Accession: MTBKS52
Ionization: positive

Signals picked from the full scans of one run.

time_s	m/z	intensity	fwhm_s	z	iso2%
1004	519.453	2.1e1	7	-	-
1004	341.270	1.6e1	5	-	-
1004	619.453	1.5e1	5	-	-
1005	590.559	5.3e1	5	-	-
1005	576.543	5.1e1	5	-	-
1005	609.590	5.0e1	4	-	-
1005	548.502	3.8e1	11	-	-
1005	691.658	3.0e1	5	-	-
1005	313.235	2.6e1	13	-	-
1005	520.470	2.6e1	5	-	-
1005	273.172	1.9e1	3	-	-
1005	638.214	1.8e1	4	-	-
1005	555.456	1.6e1	5	-	-
1005	511.493	1.5e1	4	-	-
1005	578.557	6.7e1	19	-	-
1005	574.514	4.0e1	6	-	-
1005	601.536	3.4e1	4	-	-
1005	665.656	2.9e1	5	-	-
1005	599.533	2.4e1	7	-	-
1005	485.371	1.8e1	6	-	-
1006	634.616	6.5e1	17	-	-
1006	610.182	6.4e1	6	1	-
1006	624.619	5.7e1	5	-	-
1006	646.612	4.8e1	5	-	-
1006	591.559	4.7e1	8	-	-
1006	549.513	2.9e1	5	-	-
1006	470.464	1.3e1	5	-	-
1006	563.520	4.1e1	8	-	-
1006	675.629	3.4e1	6	-	-
1006	573.503	3.1e1	12	-	-
1006	103.960	2.6e1	9	-	-
1006	558.496	2.5e1	6	-	-
1007	593.559	4.2e1	5	-	-
1007	690.666	4.2e1	11	-	-
1007	575.517	3.8e1	8	-	-
1007	524.510	3.7e1	8	-	-
1007	642.574	3.3e1	6	-	-
1007	112.087	2.5e1	11	-	-
1007	578.550	6.7e1	8	-	-
1007	587.514	3.4e1	5	-	-
1007	687.642	2.5e1	2	-	-
1007	517.449	2.3e1	5	-	-
1007	598.611	2.1e1	5	-	-
1007	528.542	1.6e1	9	-	-
1007	408.374	1.3e1	4	-	-
1008	664.657	5.4e1	11	-	-
1008	552.537	5.1e1	3	-	-
1008	674.636	5.1e1	18	-	-
1008	619.589	5.0e1	5	-	-
1008	605.575	4.7e1	4	-	-
1008	589.537	4.3e1	32	-	-
1008	557.471	2.5e1	3	-	-
1008	626.192	1.5e1	4	-	-
1008	650.645	6.1e1	16	-	-
1008	619.571	5.4e1	5	-	-
1008	628.545	3.4e1	5	-	-
1008	506.454	2.4e1	5	-	-
1008	521.477	2.3e1	6	-	-
1009	414.261	6.1e1	4	-	-
1009	590.548	5.7e1	7	-	-
1009	549.499	3.5e1	8	-	-
1009	669.608	3.5e1	3	-	-
1009	512.524	2.6e1	4	-	-
1009	703.670	2.1e1	3	-	-
1009	493.436	1.8e1	4	-	-
1009	747.528	1.6e1	4	-	-
1009	676.655	5.9e1	8	-	-
1009	624.632	5.2e1	5	-	-
1009	659.618	3.8e1	14	-	-
1009	569.566	2.7e1	4	-	-
1009	136.019	2.0e1	6	-	-
1009	484.381	2.0e1	6	-	-
1010	580.569	7.7e1	16	-	-
1010	577.530	4.3e1	13	-	-
1010	560.512	3.7e1	5	-	-
1010	721.606	3.4e1	6	-	-
1010	217.106	2.8e1	12	-	-
1010	523.487	2.7e1	5	-	-
1010	648.634	6.3e1	17	-	-
1010	592.570	6.2e1	4	-	-
1010	700.653	3.5e1	4	-	-
1010	385.289	3.5e1	7	-	-
1010	689.671	2.4e1	5	-	-
1010	336.314	1.8e1	8	-	-
1011	608.597	7.8e1	16	-	-
1011	581.568	5.1e1	2	-	-
1011	522.488	4.8e1	13	-	-
1011	672.616	4.8e1	6	-	-
1011	705.525	3.4e1	4	-	-
1011	407.329	2.4e1	8	-	-
1011	518.459	2.0e1	8	-	-
1011	497.476	1.7e1	9	-	-
1011	790.597	1.6e1	4	-	-
1011	393.296	6.7e1	3	-	-
1011	562.526	4.7e1	7	-	-
1011	631.581	4.3e1	5	-	-
1011	537.505	3.6e1	13	-	-
1011	698.634	3.3e1	6	-	-
1011	763.520	3.0e1	8	-	-
1011	616.444	1.7e1	6	-	-
1011	279.163	1.6e1	5	-	-
1011	105.957	1.5e1	7	-	-
1012	579.550	5.1e1	17	-	-
1012	623.621	4.8e1	7	-	-
1012	624.620	4.8e1	4	-	-
1012	540.547	4.4e1	6	-	-
1012	574.528	4.0e1	5	-	-
1012	675.510	3.0e1	5	-	-
1012	526.532	3.0e1	4	-	-
1012	677.477	2.8e1	5	-	-
1012	722.694	2.2e1	4	-	-
1012	542.545	1.8e1	4	-	-
1012	406.333	7.7e1	7	-	-
1012	662.638	6.3e1	11	-	-
1012	414.269	4.9e1	7	-	-
1012	658.611	4.4e1	8	-	-
1012	357.258	4.4e1	8	-	-
1012	565.533	4.0e1	5	-	-
1012	688.645	3.8e1	3	-	-
1012	496.471	2.9e1	6	-	-
1012	727.653	2.3e1	5	-	-
1012	546.497	2.3e1	6	-	-
1012	513.515	1.8e1	5	-	-
1012	875.691	1.7e1	4	-	-
1013	338.341	4.2e1	4	-	-
1013	641.564	3.9e1	4	-	-
1013	401.287	3.2e1	3	-	-
1013	751.514	2.8e1	6	-	-
1013	716.684	2.6e1	3	-	-
1013	380.329	2.4e1	4	-	-
1013	598.628	2.2e1	6	-	-
1013	757.636	2.0e1	3	-	-
1013	566.551	6.3e1	2	-	-
1013	111.019	1.4e1	5	-	-
1014	660.624	6.0e1	10	-	-
1014	550.525	5.3e1	3	-	-
1014	630.568	5.0e1	4	-	-
1014	677.663	3.7e1	8	-	-
1014	273.168	2.2e1	4	-	-
1014	685.438	2.0e1	6	-	-
1014	618.575	5.8e1	4	-	-
1014	399.311	4.0e1	9	-	-
1014	521.485	2.3e1	4	-	-
1014	436.330	1.8e1	2	-	-
1015	582.589	4.8e1	6	-	-
1015	700.629	4.5e1	6	-	-
1015	102.126	3.0e1	11	-	-
1015	514.528	1.4e1	8	-	-
1015	622.621	7.3e1	4	-	-
1015	576.535	5.5e1	10	-	-
1015	550.516	5.2e1	6	-	-
1015	581.568	4.8e1	12	-	-
1015	664.648	4.8e1	4	-	-
1015	708.693	4.2e1	4	-	-
1015	565.548	4.2e1	4	-	-
1015	716.697	3.3e1	6	-	-
1015	614.564	2.9e1	6	-	-
1015	556.574	2.3e1	6	-	-
1015	713.640	1.8e1	5	-	-
1016	604.568	6.9e1	6	-	-
1016	554.553	5.7e1	11	-	-
1016	610.606	5.6e1	4	-	-
1016	678.661	4.6e1	7	-	-
1016	313.240	3.9e1	6	-	-
1016	611.624	2.4e1	3	-	-
1016	440.352	1.3e1	5	-	-
1016	632.599	6.5e1	10	-	-
1016	651.652	4.5e1	4	-	-
1016	587.516	4.1e1	8	-	-
1016	538.165	3.2e1	3	-	-
1016	569.585	2.3e1	7	-	-
1016	555.567	1.6e1	4	-	-
1017	536.165	7.0e1	7	-	-
1017	609.600	5.8e1	4	-	-
1017	633.601	5.5e1	9	-	-
1017	595.587	5.2e1	9	-	-
1017	562.520	4.5e1	4	-	-
1017	643.577	4.2e1	22	-	-
1017	546.490	3.9e1	6	-	-
1017	669.590	3.9e1	5	-	-
1017	663.651	3.7e1	5	-	-
1017	710.675	3.5e1	6	-	-
1017	533.472	2.6e1	9	-	-
1017	566.565	7.0e1	4	-	-
1017	614.530	4.1e1	6	-	-
1017	629.553	3.7e1	6	-	-
1017	563.514	3.5e1	5	-	-
1017	722.667	3.3e1	2	-	-
1017	723.660	2.0e1	4	-	-
1018	650.636	6.3e1	9	-	-
1018	548.512	4.2e1	12	-	-
1018	675.648	3.6e1	7	-	-
1018	507.462	2.3e1	5	-	-
1018	738.672	2.2e1	5	-	-
1018	596.597	6.2e1	8	-	-
1018	610.620	6.2e1	3	-	-
1018	676.653	5.6e1	5	-	-
1018	567.553	4.3e1	4	-	-
1018	577.542	4.1e1	11	-	-
1018	537.166	4.0e1	4	-	-
